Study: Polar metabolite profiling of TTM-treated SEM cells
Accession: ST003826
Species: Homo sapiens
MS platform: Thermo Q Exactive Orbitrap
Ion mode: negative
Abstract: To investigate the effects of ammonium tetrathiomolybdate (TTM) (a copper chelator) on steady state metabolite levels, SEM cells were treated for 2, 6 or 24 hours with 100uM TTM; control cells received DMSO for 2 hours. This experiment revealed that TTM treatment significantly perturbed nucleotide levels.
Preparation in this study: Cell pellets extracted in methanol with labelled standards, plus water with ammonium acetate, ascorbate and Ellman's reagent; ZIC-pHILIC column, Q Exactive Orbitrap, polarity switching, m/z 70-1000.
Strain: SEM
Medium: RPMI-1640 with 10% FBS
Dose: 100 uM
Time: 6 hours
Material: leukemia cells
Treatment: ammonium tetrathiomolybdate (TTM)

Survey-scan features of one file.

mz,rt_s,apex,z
205.035,625,6.3e6,-
215.019,625,5.3e6,1
307.066,626,4.9e6,-
105.019,628,7.2e7,-
133.014,628,1.0e7,-
103.003,629,1.6e7,1
187.024,631,8.5e6,1
234.061,631,6.5e6,1
175.024,632,6.4e6,1
105.019,635,1.4e8,-
163.024,635,6.8e7,-
177.004,635,2.3e7,-
355.015,635,4.5e6,1
321.027,638,5.0e6,1
133.014,639,1.3e8,1
363.001,639,1.1e8,1
362.004,639,2.7e7,-
319.011,639,2.4e7,1
349.021,639,1.5e7,1
115.003,639,1.5e7,1
94.980,639,1.1e7,-
318.015,639,6.2e6,-
106.022,639,4.8e6,-
348.025,639,3.8e6,-
505.987,640,4.6e7,1
192.051,640,1.3e7,1
236.041,640,4.6e6,1
179.056,641,3.1e7,1
422.038,641,7.7e6,1
170.993,643,1.1e7,1
393.067,643,5.9e6,1
321.046,643,4.1e6,1
115.003,644,5.7e6,-
426.021,644,4.1e6,1
198.004,646,6.3e6,1
217.035,647,3.1e7,1
119.035,647,7.1e6,1
115.003,648,5.0e6,-
311.061,649,1.7e7,1
94.980,649,1.1e7,-
393.011,650,9.1e7,1
191.019,650,2.9e7,1
392.015,650,2.2e7,-
379.032,650,1.2e7,1
407.027,651,5.1e6,1
565.048,653,5.8e6,1
423.022,654,2.6e8,1
207.014,654,1.1e8,1
135.030,655,4.1e8,1
422.026,655,6.1e7,-
415.036,655,5.1e6,1
261.024,655,4.3e6,-
279.035,659,6.9e6,1
153.996,661,1.3e7,-
273.024,661,1.1e7,1
176.020,661,4.3e6,-
104.035,661,3.8e6,-
94.980,664,1.2e7,-
309.046,664,6.9e6,1
351.037,665,6.4e6,-
105.019,666,5.2e7,-
221.030,669,4.9e6,-
153.996,670,1.5e7,-
249.025,670,5.8e6,1
182.009,670,5.5e6,1
305.051,670,5.1e6,1
341.072,672,5.7e6,1
335.006,676,8.6e7,1
334.010,676,2.2e7,-
304.995,676,5.7e6,-
72.993,676,5.5e6,-
75.009,678,1.5e7,-
153.996,678,1.2e7,-
118.998,679,3.4e8,1
246.990,679,1.5e8,1
245.993,679,3.8e7,-
280.960,679,6.2e6,1
203.000,679,4.9e6,1
149.009,682,7.9e6,1
358.938,682,5.3e6,1
263.021,686,2.3e7,1
153.997,686,1.6e7,-
335.042,686,7.3e6,-
351.037,686,6.9e6,-
262.025,686,5.8e6,-
293.032,686,5.6e6,-
291.016,686,5.5e6,1
303.035,686,4.4e6,1
94.980,687,9.6e6,-
88.988,690,2.3e7,-
165.040,691,5.9e7,-
337.021,692,1.8e7,1
425.037,692,6.2e6,1
336.025,692,4.2e6,-
209.030,693,3.6e7,1
279.035,693,6.3e6,1
165.040,694,6.3e7,1
304.995,696,9.4e6,1
427.053,696,6.2e6,-
88.988,697,3.5e8,-
